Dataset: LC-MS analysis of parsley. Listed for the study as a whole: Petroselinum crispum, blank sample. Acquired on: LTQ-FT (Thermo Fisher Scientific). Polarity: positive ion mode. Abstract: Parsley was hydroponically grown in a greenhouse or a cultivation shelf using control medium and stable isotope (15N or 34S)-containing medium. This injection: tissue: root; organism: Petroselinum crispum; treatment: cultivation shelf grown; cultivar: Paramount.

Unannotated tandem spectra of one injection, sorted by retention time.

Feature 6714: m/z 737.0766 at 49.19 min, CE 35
|m/z (Th)|Int.|
|---:|---:|
|271.1031|999|
|313.2091|11|
|431.0910|10|
|433.1875|43|
|475.2289|30|
|489.2469|52|
|501.2175|15|
|519.1456|585|
|651.1332|149|
|693.2029|23|
|719.1909|41|

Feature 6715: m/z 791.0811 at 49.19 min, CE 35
|m/z (Th)|Int.|
|---:|---:|
|342.0757|41|
|426.1167|62|
|438.2030|146|
|439.1849|49|
|450.1388|32|
|468.0533|41|
|468.9889|66|
|486.0524|117|
|487.2159|82|
|511.3174|55|
|520.9885|60|
|529.0291|35|
|536.9617|42|
|542.5052|42|
|543.1500|33|
|553.9421|34|
|555.0776|41|
|567.0188|32|
|572.0765|156|
|573.0814|999|
|583.7798|44|
|585.0062|41|
|668.1489|67|
|669.0421|372|
|675.0257|54|
|686.4484|32|
|687.2009|93|
|704.0302|138|
|705.0995|471|
|721.8871|40|
|728.9622|236|
|745.7288|39|
|747.2764|94|
|755.0182|55|
|772.2189|218|
|773.1368|366|

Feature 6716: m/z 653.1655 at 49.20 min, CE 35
|m/z (Th)|Int.|
|---:|---:|
|271.0811|999|
|272.0987|854|
|273.1342|297|
|314.1755|10|
|403.2398|13|
|404.2177|14|
|433.3502|41|
|434.2229|44|
|435.2105|37|
|476.3087|57|
|477.1182|15|
|502.1656|14|
|503.1736|17|
|519.1356|229|
|520.1594|727|
|521.1494|481|
|566.2082|77|
|567.2318|63|
|588.4188|12|
|634.4337|29|
|635.3593|40|

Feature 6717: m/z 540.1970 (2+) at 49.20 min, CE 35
|m/z (Th)|Int.|
|---:|---:|
|232.9836|50|
|308.2281|248|
|339.3947|66|
|386.7823|114|
|392.9628|100|
|397.6655|78|
|422.7465|46|
|440.2114|66|
|441.8319|70|
|448.7639|58|
|451.2610|233|
|457.1459|159|
|466.8757|999|
|475.7520|890|
|477.5615|51|
|482.3657|78|
|487.1339|54|
|499.8198|54|
|503.0000|478|
|506.7699|54|
|512.2499|62|
|513.7404|50|
|515.7639|273|
|521.0969|50|
|521.9732|98|
|522.6832|614|
|524.4537|296|
|531.1376|376|
|531.8698|402|
|607.4787|50|
|739.9422|46|
|772.2918|307|
|808.3543|50|
|821.2002|113|
|845.5566|78|
|918.8987|67|

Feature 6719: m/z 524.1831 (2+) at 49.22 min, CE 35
|m/z (Th)|Int.|
|---:|---:|
|179.0580|31|
|308.2103|117|
|309.1420|16|
|366.9708|11|
|370.9214|11|
|377.5493|13|
|386.4750|19|
|395.2405|24|
|399.4316|24|
|408.3870|68|
|413.5304|15|
|422.4020|30|
|432.9319|13|
|441.9697|120|
|450.9155|845|
|459.9021|999|
|460.9250|11|
|477.9860|17|
|486.8939|222|
|515.3843|215|
|593.2542|45|
|594.2481|18|
|611.2463|16|
|722.3581|18|
|723.4655|11|
|740.2333|101|
|741.1953|35|
|742.3145|10|
|748.1800|15|
|771.2969|17|

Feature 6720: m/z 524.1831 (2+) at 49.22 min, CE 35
|m/z (Th)|Int.|
|---:|---:|
|179.1369|36|
|308.1510|93|
|309.2018|16|
|377.5366|10|
|386.4094|30|
|395.4342|33|
|399.3849|14|
|408.4106|66|
|413.4705|20|
|422.4180|27|
|442.0145|66|
|442.9791|13|
|450.9541|793|
|451.8432|116|
|459.9381|999|
|460.8041|136|
|478.0753|11|
|486.9424|216|
|487.7780|25|
|515.4493|203|
|516.3060|32|
|593.2817|26|
|594.2128|21|
|611.2455|14|
|722.1821|16|
|723.3600|11|
|740.2073|79|
|741.2775|45|
|742.2661|25|
|748.1785|17|
|771.2041|16|

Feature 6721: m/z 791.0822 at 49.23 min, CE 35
|m/z (Th)|Int.|
|---:|---:|
|426.2180|52|
|435.0167|67|
|438.1140|146|
|439.2318|74|
|450.1851|37|
|468.1089|95|
|468.9631|98|
|486.0648|113|
|487.0549|273|
|520.9061|53|
|529.1778|41|
|537.0022|49|
|538.0123|44|
|542.0801|93|
|543.0326|79|
|555.1177|96|
|565.1461|39|
|572.2083|153|
|573.0488|999|
|584.0239|49|
|585.0406|66|
|614.0225|51|
|643.1799|45|
|650.3126|39|
|661.2427|55|
|669.0016|509|
|687.0798|58|
|704.0527|273|
|705.0923|578|
|728.0323|138|
|729.1409|165|
|747.0452|69|
|754.4700|44|
|771.4910|57|
|772.3635|276|
|773.1277|410|

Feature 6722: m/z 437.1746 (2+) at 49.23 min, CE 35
|m/z (Th)|Int.|
|---:|---:|
|129.9969|19|
|144.9594|71|
|259.1648|12|
|274.3791|14|
|275.3226|24|
|283.3266|13|
|299.4367|35|
|300.3271|22|
|307.1982|19|
|308.1953|87|
|320.4873|50|
|332.1497|14|
|363.6953|540|
|364.8375|32|
|372.2547|999|
|373.3459|37|
|390.5799|17|
|391.3001|21|
|393.4366|12|
|399.2177|216|
|399.8855|96|
|405.5645|78|
|410.2473|13|
|419.3762|83|
|420.3588|29|
|421.9776|22|
|428.1403|430|
|428.8474|88|
|453.2880|21|
|566.4009|20|
|582.1505|101|
|583.3275|14|
|614.4258|19|
|742.4752|13|
|743.4164|37|
|744.4471|50|

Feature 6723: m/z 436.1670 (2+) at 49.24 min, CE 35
|m/z (Th)|Int.|
|---:|---:|
|168.8805|14|
|176.9178|18|
|184.2320|12|
|253.3350|23|
|281.3202|34|
|282.7672|45|
|298.6574|43|
|305.9649|12|
|307.1309|14|
|307.9201|19|
|334.3236|15|
|346.1489|14|
|361.2708|14|
|362.8389|167|
|371.7083|999|
|390.0815|34|
|393.5174|19|
|398.1195|190|
|398.8856|169|
|408.4862|15|
|411.5385|18|
|413.0926|18|
|417.0743|15|
|418.3144|54|
|427.2483|153|
|427.9390|25|
|560.3539|14|
|562.5578|17|
|563.4747|12|
|693.3183|25|
|725.3029|15|
|740.5331|24|
|742.5145|31|
|752.2964|19|
|777.2956|12|

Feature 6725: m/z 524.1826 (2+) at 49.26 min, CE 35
|m/z (Th)|Int.|
|---:|---:|
|162.0116|14|
|179.0920|40|
|308.1265|132|
|370.6449|18|
|377.3704|31|
|386.3620|38|
|395.2504|36|
|399.3061|27|
|408.2471|83|
|413.3749|35|
|422.2875|48|
|433.0768|14|
|441.9053|82|
|450.8142|900|
|459.7740|999|
|477.8907|20|
|486.8088|245|
|506.5108|14|
|515.2625|199|
|515.8837|18|
|575.3235|11|
|588.2581|11|
|593.2081|44|
|594.2551|15|
|611.3259|22|
|722.3841|49|
|731.2565|11|
|740.2408|147|
|742.2693|24|
|748.2643|30|
|771.2021|32|

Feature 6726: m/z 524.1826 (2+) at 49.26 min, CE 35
|m/z (Th)|Int.|
|---:|---:|
|162.0597|14|
|179.0050|39|
|308.1143|111|
|309.2220|21|
|386.4926|28|
|387.3055|11|
|395.4401|39|
|399.9675|12|
|408.2620|48|
|409.0395|33|
|413.4047|23|
|422.4833|35|
|441.9923|66|
|442.7752|27|
|451.0057|748|
|451.7530|200|
|459.9805|999|
|460.7899|158|
|477.9590|15|
|486.7048|119|
|487.4454|146|
|506.5513|14|
|507.4879|11|
|515.4783|225|
|516.3367|58|
|593.3130|22|
|594.2360|21|
|611.2876|15|
|722.4256|16|
|740.3123|89|
|741.2636|43|
|742.2437|32|
|743.1788|11|
|748.2000|17|
|771.2716|15|
|772.2482|15|

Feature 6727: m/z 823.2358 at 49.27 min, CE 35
|m/z (Th)|Int.|
|---:|---:|
|271.1288|562|
|313.2357|12|
|433.0592|62|
|475.2194|27|
|501.1734|14|
|519.1443|999|
|520.2266|11|
|557.2886|15|
|575.2232|54|
|805.2886|22|

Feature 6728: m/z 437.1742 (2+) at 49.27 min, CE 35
|m/z (Th)|Int.|
|---:|---:|
|129.9637|23|
|144.9514|65|
|162.1373|18|
|179.0441|37|
|259.2289|27|
|274.0793|38|
|283.8797|26|
|299.5611|56|
|308.1611|124|
|320.5762|40|
|321.2930|37|
|326.2402|16|
|334.3673|15|
|354.6051|24|
|355.3633|14|
|363.5646|708|
|364.3054|72|
|372.3752|999|
|373.3064|68|
|390.9791|16|
|399.4444|331|
|400.4344|14|
|405.5661|83|
|406.2614|16|
|419.2155|54|
|419.9796|33|
|428.1456|622|
|428.9331|44|
|453.2867|40|
|566.1814|108|
|567.4548|31|
|582.2205|172|
|597.3922|27|
|695.3451|42|
|743.2307|41|
|744.4123|55|

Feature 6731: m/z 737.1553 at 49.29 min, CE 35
|m/z (Th)|Int.|
|---:|---:|
|271.0850|999|
|313.2336|14|
|433.1898|37|
|475.2353|26|
|489.2646|53|
|501.1746|16|
|519.1605|573|
|651.2038|129|
|693.1480|20|
|719.1454|32|

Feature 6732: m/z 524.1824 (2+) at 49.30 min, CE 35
|m/z (Th)|Int.|
|---:|---:|
|162.0303|12|
|179.0736|42|
|308.0981|154|
|363.6274|12|
|377.3043|34|
|386.3383|36|
|395.2462|44|
|399.2283|21|
|408.1374|83|
|413.1831|35|
|422.2244|36|
|432.8818|15|
|441.8524|93|
|450.7784|979|
|452.0372|11|
|459.7886|999|
|477.8190|17|
|486.7540|206|
|487.3948|11|
|506.3665|14|
|515.2872|266|
|575.3842|16|
|593.2658|46|
|594.3036|14|
|611.2818|20|
|722.2325|45|
|740.2935|149|
|742.2505|19|
|748.2672|29|
|771.2282|28|

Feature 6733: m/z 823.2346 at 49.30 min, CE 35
|m/z (Th)|Int.|
|---:|---:|
|271.1773|601|
|433.1188|75|
|475.2449|27|
|519.1151|999|
|557.2980|16|
|575.2422|57|
|737.2636|16|
|805.2239|27|

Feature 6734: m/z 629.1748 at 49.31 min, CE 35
|m/z (Th)|Int.|
|---:|---:|
|331.0322|50|
|363.2364|182|
|380.0858|50|
|385.1373|36|
|412.2227|54|
|413.3659|101|
|437.4647|87|
|459.0971|54|
|468.3771|45|
|474.8572|96|
|480.4976|87|
|483.9263|92|
|487.4721|50|
|496.5992|68|
|500.4389|76|
|515.9835|68|
|520.9384|64|
|541.3770|68|
|548.0615|108|
|554.6228|191|
|555.7784|280|
|563.6429|70|
|567.3494|159|
|569.4349|182|
|579.1843|54|
|584.5225|108|
|585.2867|118|
|593.4611|128|
|599.2841|217|
|605.7466|101|
|611.2285|999|
|620.2704|152|

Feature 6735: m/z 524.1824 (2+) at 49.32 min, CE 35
|m/z (Th)|Int.|
|---:|---:|
|179.0109|35|
|308.1525|109|
|309.2264|21|
|377.4351|17|
|386.2296|17|
|386.9064|17|
|395.4438|42|
|399.4860|23|
|408.4868|67|
|409.3314|13|
|413.4695|20|
|422.3992|23|
|423.3532|12|
|442.0318|72|
|442.8480|18|
|451.0027|851|
|451.8056|155|
|459.8881|999|
|460.7803|231|
|478.0021|17|
|486.9565|190|
|487.8038|75|
|507.4208|12|
|515.4975|269|
|516.3633|42|
|593.2432|30|
|594.2234|22|
|611.2523|13|
|612.2099|11|
|722.2367|16|
|723.3642|13|
|740.2507|94|
|741.2266|43|
|742.2318|31|
|748.2678|16|
|771.3506|14|

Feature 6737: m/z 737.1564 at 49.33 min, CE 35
|m/z (Th)|Int.|
|---:|---:|
|271.0946|999|
|313.2039|13|
|433.1890|34|
|475.2452|22|
|489.2456|54|
|501.1923|18|
|519.1293|562|
|651.1987|120|
|693.2264|18|
|719.2144|30|

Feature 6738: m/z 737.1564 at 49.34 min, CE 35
|m/z (Th)|Int.|
|---:|---:|
|271.1127|999|
|272.1840|40|
|313.2087|12|
|433.1126|34|
|475.2197|23|
|489.1927|62|
|501.2701|16|
|519.1349|608|
|520.1276|43|
|651.1654|131|
|652.2184|12|
|693.1533|25|
|719.1656|32|

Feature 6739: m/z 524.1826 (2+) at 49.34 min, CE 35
|m/z (Th)|Int.|
|---:|---:|
|161.9226|14|
|179.0481|45|
|274.2079|13|
|308.1926|134|
|361.9299|10|
|370.7205|13|
|377.3807|25|
|386.2142|25|
|386.8391|12|
|395.2861|42|
|399.1883|23|
|404.3378|10|
|408.2126|64|
|413.2116|30|
|422.3035|46|
|433.0912|20|
|441.8505|97|
|450.8229|915|
|459.7837|999|
|477.8370|11|
|486.7319|217|
|487.3904|29|
|506.3751|22|
|515.2831|231|
|575.4283|13|
|593.2156|57|
|594.3538|18|
|611.2083|19|
|722.3165|32|
|740.2426|154|
|742.3062|14|
|748.3367|26|
|771.3112|27|
|877.2557|10|

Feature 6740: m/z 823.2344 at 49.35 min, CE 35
|m/z (Th)|Int.|
|---:|---:|
|271.0807|556|
|313.1678|14|
|433.1800|72|
|475.2602|26|
|501.2511|13|
|519.1495|999|
|557.3360|11|
|575.2857|69|
|737.1326|13|
|805.2784|23|

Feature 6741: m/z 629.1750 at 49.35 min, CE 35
|m/z (Th)|Int.|
|---:|---:|
|205.1070|117|
|309.3389|152|
|310.2444|75|
|348.4211|131|
|361.0591|89|
|363.1483|131|
|380.2273|326|
|381.2423|75|
|396.2331|82|
|397.3616|82|
|405.1892|83|
|444.1900|103|
|452.5350|110|
|453.4996|117|
|456.5201|82|
|481.4190|145|
|482.4539|68|
|497.4649|193|
|524.2047|234|
|541.5939|144|
|546.7901|138|
|555.3224|96|
|556.2850|68|
|557.0259|75|
|561.2057|110|
|566.2341|69|
|569.3751|110|
|579.4575|227|
|583.0867|98|
|583.7070|89|
|592.5723|84|
|593.4081|131|
|610.3850|782|
|611.2774|999|
|612.3680|260|
|619.5831|110|

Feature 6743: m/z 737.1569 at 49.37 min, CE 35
|m/z (Th)|Int.|
|---:|---:|
|271.1013|999|
|313.1679|11|
|433.2392|31|
|475.2300|27|
|489.1854|60|
|501.2804|16|
|519.1451|555|
|651.1935|113|
|693.2372|20|
|719.1714|27|

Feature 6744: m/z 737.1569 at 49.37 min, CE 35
|m/z (Th)|Int.|
|---:|---:|
|271.1151|999|
|272.0959|48|
|313.1912|10|
|433.1080|30|
|475.2097|22|
|489.1797|67|
|501.1820|16|
|519.1393|599|
|520.1185|46|
|651.0904|122|
|652.1270|16|
|693.2040|14|
|719.1542|27|

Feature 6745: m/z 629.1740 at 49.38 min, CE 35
|m/z (Th)|Int.|
|---:|---:|
|234.2451|89|
|258.8399|88|
|273.0202|124|
|303.3201|133|
|333.2680|106|
|362.2548|115|
|363.2778|738|
|381.2348|151|
|383.7789|133|
|407.8959|178|
|413.7338|124|
|423.1757|178|
|453.4277|106|
|461.4290|195|
|463.4071|106|
|467.3987|124|
|481.2065|233|
|533.3228|203|
|543.3849|186|
|555.7030|211|
|562.5120|294|
|565.5170|151|
|566.3359|124|
|567.9858|394|
|569.2831|133|
|579.3441|106|
|587.0811|115|
|593.2227|115|
|598.1543|252|
|598.9899|269|
|602.3860|197|
|607.1701|151|
|610.4714|160|
|611.2888|999|
|612.6533|115|
|619.7783|106|

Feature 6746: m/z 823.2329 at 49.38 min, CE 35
|m/z (Th)|Int.|
|---:|---:|
|271.1058|515|
|313.2102|11|
|433.1431|70|
|475.2621|22|
|501.2678|11|
|519.1898|999|
|520.2008|20|
|557.3334|12|
|575.2739|60|
|737.2266|16|
|805.1388|21|

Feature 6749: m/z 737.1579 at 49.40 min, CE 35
|m/z (Th)|Int.|
|---:|---:|
|271.0979|999|
|272.1039|58|
|313.1884|13|
|433.2250|35|
|475.1935|24|
|489.2077|55|
|501.2743|14|
|519.1521|565|
|520.1586|56|
|605.1645|25|
|651.1605|108|
|652.2399|14|
|693.1454|22|
|719.0869|26|

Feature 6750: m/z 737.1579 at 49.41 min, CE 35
|m/z (Th)|Int.|
|---:|---:|
|271.0919|999|
|272.1177|791|
|273.0825|115|
|433.2333|23|
|434.1636|39|
|475.1283|17|
|476.2143|32|
|489.2859|42|
|490.2024|64|
|491.1725|13|
|502.1604|17|
|519.1630|275|
|520.1458|727|
|521.2145|162|
|606.2122|37|
|607.2578|18|
|651.3862|35|
|652.1360|151|
|653.2173|50|
|694.1577|39|
|695.3055|11|
|720.1369|39|
|721.2473|15|

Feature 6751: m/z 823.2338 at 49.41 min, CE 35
|m/z (Th)|Int.|
|---:|---:|
|271.0794|504|
|313.1971|12|
|433.1224|70|
|475.2208|27|
|501.2383|14|
|519.1499|999|
|520.2679|21|
|557.2559|14|
|575.2199|69|
|737.2007|15|
|805.1939|19|

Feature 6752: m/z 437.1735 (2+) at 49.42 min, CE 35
|m/z (Th)|Int.|
|---:|---:|
|130.0273|16|
|145.0606|63|
|162.0152|28|
|178.9830|114|
|233.1036|17|
|256.2341|11|
|259.1971|18|
|274.1171|49|
|274.9459|16|
|283.7136|37|
|290.2007|26|
|293.2765|15|
|299.4117|31|
|308.1643|268|
|309.2227|11|
|321.1701|30|
|354.9881|23|
|358.0905|14|
|363.7725|532|
|372.7321|468|
|390.7526|47|
|399.6201|99|
|400.3194|15|
|405.7726|53|
|419.3184|61|
|428.2170|999|
|428.9587|52|
|453.2353|39|
|548.2279|32|
|566.2955|360|
|567.2676|50|
|582.2625|124|
|597.3190|11|
|600.3090|43|
|726.3200|16|
|744.3788|15|

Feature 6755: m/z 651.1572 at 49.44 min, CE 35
|m/z (Th)|Int.|
|---:|---:|
|271.1056|999|
|313.2290|11|
|403.2811|24|
|433.2441|50|
|475.2076|35|
|501.2211|15|
|519.1386|648|
|565.1075|60|
|633.2318|10|

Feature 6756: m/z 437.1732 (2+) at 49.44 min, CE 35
|m/z (Th)|Int.|
|---:|---:|
|130.0261|54|
|145.0040|83|
|162.0396|52|
|179.0686|285|
|274.1046|63|
|283.6686|71|
|290.1207|57|
|298.8797|68|
|299.7236|58|
|307.0661|40|
|308.1838|639|
|320.3764|80|
|321.3516|40|
|326.2140|53|
|358.3028|79|
|362.9072|319|
|363.6860|857|
|364.3563|55|
|371.9713|999|
|372.7783|889|
|376.4520|49|
|384.9862|55|
|390.8625|119|
|398.9888|507|
|399.7845|204|
|405.7537|67|
|419.3584|131|
|427.5488|432|
|428.2610|999|
|548.3281|41|
|564.3689|120|
|565.4965|166|
|566.4216|770|
|582.3485|184|
|600.1309|80|
|744.3918|55|

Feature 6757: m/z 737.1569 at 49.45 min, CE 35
|m/z (Th)|Int.|
|---:|---:|
|271.0883|999|
|272.0925|747|
|273.1861|137|
|433.0717|27|
|434.2546|39|
|475.1777|16|
|476.1713|33|
|489.3038|32|
|490.2072|52|
|491.2749|21|
|501.3008|12|
|502.3349|18|
|519.3167|299|
|520.1496|491|
|521.2075|188|
|605.2933|31|
|606.2097|81|
|607.2927|23|
|651.3587|24|
|652.1660|129|
|653.2593|52|
|694.2669|31|
|695.2642|13|
|720.1514|38|
|721.1950|18|

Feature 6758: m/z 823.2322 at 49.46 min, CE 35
|m/z (Th)|Int.|
|---:|---:|
|271.1133|504|
|433.1820|67|
|475.2454|19|
|501.2389|11|
|519.1312|999|
|520.1495|22|
|557.2298|14|
|575.2031|67|
|737.1127|17|
|805.2654|19|

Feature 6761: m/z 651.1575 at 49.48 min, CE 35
|m/z (Th)|Int.|
|---:|---:|
|271.1313|999|
|403.1942|24|
|433.1992|55|
|475.2236|37|
|501.2847|15|
|519.1723|669|
|565.1100|58|
|633.1641|10|

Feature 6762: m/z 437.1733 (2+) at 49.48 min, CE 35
|m/z (Th)|Int.|
|---:|---:|
|145.0485|71|
|161.9774|41|
|179.0110|223|
|274.2140|70|
|283.7303|56|
|290.1710|47|
|291.1021|33|
|299.1902|114|
|307.2685|34|
|308.1853|538|
|321.2372|60|
|340.7748|30|
|358.1404|101|
|363.5496|999|
|369.2284|44|
|371.9890|673|
|372.7079|651|
|390.7802|54|
|393.2399|43|
|399.0851|191|
|399.7344|263|
|406.0921|32|
|419.1688|117|
|419.8631|31|
|427.5996|298|
|428.2161|742|
|428.8380|55|
|453.2162|46|
|498.2935|52|
|548.3720|51|
|564.3181|102|
|565.2974|114|
|566.3370|618|
|582.2501|188|
|600.4352|66|
|744.4009|41|

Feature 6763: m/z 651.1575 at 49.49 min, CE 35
|m/z (Th)|Int.|
|---:|---:|
|271.1125|999|
|272.1213|56|
|403.1846|21|
|433.1268|48|
|475.1777|37|
|501.2014|13|
|519.1834|690|
|520.1773|57|
|565.0851|63|
|633.1105|12|

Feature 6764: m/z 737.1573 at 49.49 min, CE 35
|m/z (Th)|Int.|
|---:|---:|
|271.0946|999|
|272.1071|777|
|273.0791|143|
|433.1119|19|
|434.1547|43|
|435.1927|14|
|475.1857|15|
|476.1781|27|
|489.1005|19|
|490.2554|54|
|491.2987|18|
|502.2175|11|
|519.1799|217|
|520.1383|568|
|521.2104|154|
|605.1776|49|
|606.1705|223|
|607.2769|82|
|651.3925|35|
|652.1729|117|
|653.2448|63|
|694.1556|41|
|720.2485|44|
|721.3651|11|

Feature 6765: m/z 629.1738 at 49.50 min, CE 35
|m/z (Th)|Int.|
|---:|---:|
|234.1164|106|
|290.9698|29|
|300.6815|26|
|301.7677|37|
|363.3293|999|
|364.3051|96|
|383.8587|50|
|437.1580|54|
|452.4729|40|
|457.1628|32|
|467.3123|567|
|468.2646|98|
|483.2292|32|
|500.9039|35|
|524.6788|40|
|541.9144|52|
|547.7800|42|
|552.0334|75|
|556.8380|76|
|560.6562|34|
|567.2149|26|
|568.8154|29|
|570.7660|48|
|580.2747|29|
|581.0666|42|
|584.1185|37|
|586.4247|83|
|587.4572|42|
|593.0532|179|
|600.3843|121|
|611.5712|232|
|612.3713|330|
|613.8890|23|
|622.1151|59|
